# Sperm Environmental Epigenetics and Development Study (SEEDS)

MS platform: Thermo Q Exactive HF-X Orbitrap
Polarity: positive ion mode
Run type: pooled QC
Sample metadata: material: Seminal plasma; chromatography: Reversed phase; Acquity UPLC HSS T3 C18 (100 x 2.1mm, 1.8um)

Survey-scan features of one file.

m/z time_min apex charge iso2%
317.0625 0.67 2.2e6 - -
255.0645 0.67 2.2e6 - -
212.0432 0.67 9.4e5 - -
264.1078 0.67 9.4e5 - -
276.1553 0.68 2.6e7 - -
129.0660 0.68 2.5e7 - -
87.0441 0.68 1.5e7 - -
117.0547 0.68 5.2e6 - -
119.0340 0.68 4.4e6 - -
83.0604 0.68 1.7e6 - -
126.0551 0.70 2.4e7 - -
277.1400 0.70 2.1e7 - -
94.0652 0.70 9.7e6 - -
87.0797 0.70 3.7e6 - -
115.0502 0.70 1.8e6 - -
142.0498 0.70 1.7e6 - -
141.0660 0.72 2.0e7 - -
116.0689 0.72 1.6e7 - -
390.1619 0.72 1.5e7 - -
310.1132 0.72 1.3e7 - -
203.1027 0.72 1.1e7 - -
110.0714 0.72 1.1e7 - -
157.0609 0.72 1.0e7 - -
235.1190 0.72 9.4e6 - -
162.0761 0.72 8.6e6 - -
512.1978 0.72 7.0e6 1 -
169.0609 0.72 6.4e6 - -
405.1981 0.72 6.1e6 - -
75.0441 0.72 4.7e6 - -
173.0422 0.72 4.3e6 - -
511.1638 0.72 3.4e6 - -
143.0339 0.72 1.9e6 - -
89.0598 0.72 1.3e6 - -
174.0763 0.72 1.3e6 - -
98.0601 0.73 1.8e7 - -
366.1394 0.73 1.5e7 - -
263.0873 0.73 1.3e7 - -
302.0982 0.73 1.1e7 - -
128.0707 0.73 9.0e6 - -
282.1183 0.73 9.0e6 - -
108.0445 0.73 7.1e6 - -
414.1619 0.73 6.8e6 - -
90.0914 0.73 4.9e6 - -
341.1554 0.73 4.9e6 - -
127.0585 0.73 4.4e6 - -
114.0551 0.73 4.3e6 - -
245.0770 0.73 3.0e6 - -
110.0237 0.73 3.0e6 - -
156.0657 0.73 2.2e6 - -
80.0495 0.73 1.8e6 - -
227.0662 0.73 1.7e6 - -
100.0394 0.73 1.5e6 - -
82.0652 0.73 1.3e6 - -
171.0765 0.75 2.0e7 - -
230.7892 0.75 1.7e7 - -
178.0711 0.75 1.7e7 - -
176.0919 0.75 1.5e7 1 -
244.1292 0.75 1.3e7 - -
287.2441 0.75 9.5e6 - -
335.0948 0.75 7.6e6 - -
144.1259 0.75 7.0e6 - -
100.0758 0.75 6.8e6 - -
241.0708 0.75 6.2e6 - -
217.0820 0.75 5.0e6 - -
234.1086 0.75 3.1e6 - -
140.0707 0.75 3.1e6 - -
143.0817 0.75 2.3e6 - -
322.0220 0.75 2.1e6 - -
293.0979 0.76 2.5e7 1 15
296.4005 0.76 2.3e7 - -
131.1179 0.76 2.2e7 - -
246.0908 0.76 4.9e6 - -
530.2086 0.76 4.1e6 - -
498.1931 0.76 4.0e6 - -
552.1907 0.76 3.1e6 - -
213.0870 0.76 2.8e6 - -
315.1117 0.76 1.8e6 - -
406.1322 0.76 1.6e6 - -
315.0799 0.76 8.9e5 - -
189.0871 0.76 8.8e5 - -
534.2524 0.77 2.6e7 1 -
314.6378 0.77 2.4e7 2 -
130.0865 0.77 2.2e7 - -
188.1283 0.77 2.2e7 - -
248.1129 0.77 1.8e7 - -
146.1177 0.77 1.7e7 - -
118.0864 0.77 1.7e7 - -
370.1722 0.77 1.6e7 - -
84.0809 0.77 9.9e6 - -
238.0380 0.77 9.6e6 - -
628.2691 0.77 7.7e6 - -
384.1501 0.77 7.5e6 - -
293.1168 0.77 7.5e6 - -
350.6303 0.77 7.3e6 2 -
391.1460 0.77 6.9e6 - -
259.7999 0.77 6.4e6 - -
297.4907 0.77 5.7e6 - -
413.6757 0.77 5.0e6 - -
110.0602 0.77 4.8e6 - -
424.8571 0.77 4.7e6 3 -
389.1962 0.77 4.1e6 - -
577.2584 0.77 3.9e6 - -
129.1024 0.77 3.2e6 - -
101.0598 0.77 2.3e6 - -
324.0591 0.77 2.2e6 - -
246.1085 0.77 1.8e6 - -
148.0970 0.77 1.8e6 - -
123.0918 0.77 1.3e6 - -
206.1024 0.77 1.2e6 - -
142.0865 0.77 8.8e5 - -
274.0921 0.79 1.3e7 1 -
134.1177 0.79 1.1e7 - -
346.0096 0.79 2.3e6 - -
314.0846 0.79 1.9e6 - -
139.5312 0.79 1.8e6 - -
160.0606 0.80 3.8e6 - -
657.2356 0.80 3.7e6 - -
85.0887 0.80 1.8e6 - -
121.0285 0.80 1.5e6 - -
111.0918 0.80 1.1e6 - -
371.0201 0.80 8.7e5 - -
157.0133 0.82 2.1e7 - -
193.0345 0.82 1.9e7 1 -
115.0391 0.82 1.5e7 - -
157.0111 0.82 1.1e7 - -
212.0079 0.82 9.7e6 - -
308.0212 0.82 7.0e6 - -
147.0290 0.82 6.1e6 - -
102.1153 0.82 5.3e6 - -
210.0609 0.82 4.8e6 - -
438.9810 0.82 4.2e6 - -
143.0341 0.82 3.5e6 - -
207.0501 0.82 2.7e6 - -
139.0028 0.82 2.5e6 - -
423.0084 0.82 2.0e6 - -
230.9903 0.82 2.0e6 - -
294.0419 0.82 1.3e6 - -
89.0234 0.82 1.2e6 - -
291.9512 0.82 1.1e6 - -
160.0739 0.84 2.6e7 - -
151.5606 0.84 8.0e6 - -
103.0391 0.84 7.4e6 - -
316.6612 0.84 3.3e6 - -
198.0287 0.84 2.3e6 - -
93.6020 0.84 2.0e6 - -
247.0926 0.84 1.4e6 - -
130.5553 0.84 1.3e6 - -
467.5435 0.86 2.0e7 3 -
394.8586 0.86 1.3e7 3 -
350.9091 0.86 1.1e7 - -
146.0450 0.86 8.8e6 - -
212.1087 0.86 7.8e6 - -
319.4859 0.86 6.8e6 3 -
272.6273 0.86 6.3e6 - -
362.5039 0.86 6.2e6 - -
249.0984 0.86 5.1e6 - -
216.6264 0.86 4.9e6 - -
357.0998 0.86 3.4e6 - -
292.9590 0.86 3.0e6 - -
676.2496 0.86 2.8e6 - -
221.1034 0.86 2.5e6 - -
405.1618 0.86 2.5e6 - -
111.0554 0.86 2.3e6 - -
185.0422 0.86 2.0e6 - -
169.1337 0.86 1.8e6 - -
332.6484 0.86 1.8e6 - -
268.1062 0.86 1.8e6 - -
200.0919 0.86 1.7e6 - -
216.0980 0.86 1.7e6 - -
214.0711 0.86 1.5e6 - -
334.1244 0.86 1.2e6 - -
333.9618 0.86 1.2e6 - -
126.0221 0.86 1.1e6 - -
219.1340 0.86 1.0e6 - -
249.1157 0.86 1.0e6 - -
273.1292 0.86 9.5e5 - -
141.0659 0.87 2.4e7 - -
199.0214 0.87 2.0e7 - -
129.0184 0.87 1.9e7 - -
95.0128 0.87 1.7e7 - -
141.0183 0.87 1.3e7 - -
73.0649 0.87 8.3e6 - -
422.7048 0.87 7.1e6 - -
292.1026 0.87 6.8e6 1 -
194.0483 0.87 6.3e6 - -
123.0554 0.87 5.4e6 - -
338.1263 0.87 4.1e6 2 -
697.2281 0.87 3.9e6 - -
170.0425 0.87 3.5e6 - -
113.0234 0.87 3.4e6 - -
365.0861 0.87 3.0e6 - -
159.0289 0.87 2.1e6 - -
111.0078 0.87 2.0e6 - -
350.1446 0.87 1.7e6 - -
131.0341 0.87 1.5e6 - -
390.1370 0.87 1.4e6 - -
148.9759 0.87 1.1e6 - -
338.0837 0.87 9.0e5 - -
291.0686 0.87 9.0e5 - -
97.0397 0.87 8.8e5 - -
